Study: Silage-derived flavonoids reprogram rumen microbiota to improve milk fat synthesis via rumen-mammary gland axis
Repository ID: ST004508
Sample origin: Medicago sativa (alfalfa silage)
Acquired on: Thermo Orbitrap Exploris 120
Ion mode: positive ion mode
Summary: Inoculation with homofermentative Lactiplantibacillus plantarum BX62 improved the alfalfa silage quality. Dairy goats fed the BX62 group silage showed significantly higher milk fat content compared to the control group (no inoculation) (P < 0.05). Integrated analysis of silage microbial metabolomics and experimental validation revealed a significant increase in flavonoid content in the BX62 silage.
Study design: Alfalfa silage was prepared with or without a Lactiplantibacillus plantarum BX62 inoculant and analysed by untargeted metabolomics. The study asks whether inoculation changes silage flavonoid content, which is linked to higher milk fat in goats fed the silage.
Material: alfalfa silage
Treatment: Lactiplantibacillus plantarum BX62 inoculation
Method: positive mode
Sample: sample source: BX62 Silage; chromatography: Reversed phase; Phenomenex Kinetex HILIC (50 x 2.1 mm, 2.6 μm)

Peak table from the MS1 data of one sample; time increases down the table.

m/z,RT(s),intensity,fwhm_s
291.2316,268,2.7e6,5
398.2151,268,1.4e6,3
281.1723,268,1.4e6,3
221.1535,268,1.4e6,5
494.4201,268,1.2e6,3
373.2348,268,5.8e6,4
295.2169,268,4.2e6,4
83.0602,268,1.2e6,9
338.2686,268,4.1e6,4
209.1534,268,3.3e6,5
569.4202,268,2.6e6,2
376.3054,268,1.9e6,3
397.2352,268,1.4e6,3
293.1725,268,1.3e6,3
269.2114,268,1.3e6,6
447.2715,268,1.3e6,6
99.0551,269,3.3e6,4
247.2057,269,1.6e6,6
899.4997,269,1.5e6,4
409.3427,269,1.3e6,3
327.2319,269,4.0e6,3
407.2777,269,3.4e6,5
290.2112,269,2.8e6,7
633.4155,269,2.4e6,7
633.4942,269,1.3e6,3
88.6084,269,1.2e6,4
293.2468,269,9.8e6,3
329.2684,269,7.7e6,3
311.2579,269,5.1e6,3
611.2854,269,2.1e6,3
426.3212,269,2.1e6,4
429.2613,269,1.9e6,3
597.3694,270,4.4e6,2
761.4470,270,1.3e6,7
587.3430,270,8.1e6,2
460.3281,270,3.2e6,3
195.0952,270,2.3e6,2
209.1108,271,8.0e6,3
282.1778,271,2.7e6,3
304.1598,271,2.6e6,3
